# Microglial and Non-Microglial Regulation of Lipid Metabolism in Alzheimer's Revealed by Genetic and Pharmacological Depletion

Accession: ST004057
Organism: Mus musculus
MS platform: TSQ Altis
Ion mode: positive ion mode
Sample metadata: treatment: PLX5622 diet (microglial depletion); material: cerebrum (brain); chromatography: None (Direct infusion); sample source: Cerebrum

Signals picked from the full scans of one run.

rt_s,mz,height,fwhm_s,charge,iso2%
733,633.5,3.3e5,325,-,-
733,892.6,3.2e5,159,1,-
733,955.6,3.1e5,177,-,-
733,923.5,2.9e5,145,-,-
734,688.6,3.4e5,138,-,-
734,944.6,3.1e5,354,-,-
734,973.6,3.0e5,162,-,-
734,896.9,3.0e5,8,-,-
734,689.6,2.9e5,22,-,-
734,952.3,2.8e5,19,1,-
735,878.8,3.1e5,5,-,-
735,953.6,3.0e5,177,-,-
736,822.8,6.6e5,8,-,-
736,828.8,4.6e5,7,-,-
736,887.5,3.4e5,13,-,-
736,954.4,3.0e5,170,-,-
737,902.6,3.6e5,16,-,-
737,958.9,3.4e5,13,-,-
737,637.1,3.1e5,17,-,-
737,718.7,2.9e5,6,-,-
738,826.5,7.1e5,55,-,-
738,631.1,3.3e5,9,-,-
738,971.4,3.2e5,173,-,-
738,715.5,3.1e5,38,-,-
739,825.5,4.8e5,156,-,-
739,623.0,3.4e5,11,-,-
739,597.4,2.8e5,176,-,-
741,732.2,4.8e5,5,-,-
741,691.6,4.4e5,7,-,-
741,882.6,3.8e5,154,-,-
741,970.6,3.2e5,174,-,-
741,720.9,3.0e5,24,-,-
741,596.1,2.9e5,7,-,-
741,676.6,2.9e5,10,-,-
742,987.7,3.8e5,157,-,-
742,651.8,3.6e5,6,-,-
742,905.0,3.1e5,27,-,-
742,947.1,3.1e5,6,-,-
742,948.3,3.0e5,20,-,-
742,939.8,3.0e5,168,-,-
742,873.2,2.9e5,18,-,-
743,945.6,5.6e5,19,-,-
743,690.9,3.3e5,16,-,-
743,627.6,2.9e5,176,-,-
744,929.8,3.6e5,36,1,-
744,707.2,3.2e5,9,-,-
744,601.7,3.0e5,13,-,-
745,824.3,4.9e5,10,-,-
746,749.2,6.7e5,8,-,-
746,911.8,3.3e5,8,-,-
746,954.8,3.1e5,178,-,-
746,942.1,3.0e5,45,-,-
747,898.3,3.7e5,15,-,-
747,720.1,2.9e5,26,-,-
748,946.5,3.9e5,8,-,-
748,859.0,3.0e5,17,-,-
748,931.0,2.9e5,4,-,-
749,876.9,3.1e5,7,-,-
749,729.0,3.1e5,26,-,-
749,545.3,2.8e5,215,-,-
750,950.5,3.3e5,25,-,-
750,923.7,3.0e5,24,-,-
750,903.6,3.0e5,209,-,-
750,892.9,2.9e5,11,-,-
750,933.5,2.9e5,39,-,-
751,727.9,3.7e5,12,-,-
751,729.7,3.4e5,16,-,-
751,655.0,3.2e5,23,-,-
751,927.9,3.1e5,20,-,-
751,976.4,3.0e5,23,-,-
751,913.0,3.0e5,14,-,-
751,990.7,3.0e5,159,-,-
752,711.0,7.3e5,6,-,-
752,750.9,4.9e5,11,-,-
754,732.9,3.6e5,9,-,-
754,972.2,3.1e5,22,-,-
754,925.2,3.1e5,33,-,-
755,947.7,3.1e5,55,-,-
755,661.5,2.9e5,37,-,-
757,595.7,4.4e5,12,-,-
757,858.0,3.4e5,10,-,-
757,953.2,2.9e5,12,-,-
757,963.6,2.8e5,198,-,-
758,674.9,6.6e5,11,-,-
758,920.2,3.0e5,158,-,-
759,746.7,1.2e6,7,-,-
759,973.7,3.1e5,11,-,-
760,881.7,3.2e5,9,-,-
760,866.8,3.1e5,17,-,-
760,988.6,2.9e5,16,-,-
760,969.0,2.9e5,19,-,-
761,896.9,2.8e5,9,-,-
762,824.6,5.6e5,366,-,-
762,878.8,3.4e5,11,-,-
763,704.2,3.7e5,8,-,-
763,719.7,3.2e5,14,-,-
764,864.9,3.6e5,8,-,-
764,904.0,3.1e5,28,-,-
765,859.2,3.4e5,15,-,-
765,972.8,3.1e5,32,-,-
765,717.3,3.0e5,16,-,-
766,731.3,5.4e5,7,-,-
766,623.2,4.0e5,8,-,-
766,691.0,3.8e5,19,-,-
766,716.6,3.5e5,173,-,-
766,637.1,3.1e5,29,-,-
766,521.3,2.8e5,16,-,-
768,929.4,3.4e5,22,-,-
768,952.5,3.1e5,34,-,-
769,883.8,3.6e5,201,-,-
770,907.2,2.8e5,31,-,-
771,920.8,2.8e5,41,-,-
772,870.6,4.6e5,34,-,-
772,749.9,3.3e5,4,-,-
772,882.2,2.9e5,5,-,-
773,751.8,5.3e5,9,-,-
773,718.8,3.1e5,16,-,-
774,962.1,3.1e5,5,-,-
776,845.9,3.4e5,6,-,-
777,629.3,2.9e5,11,-,-
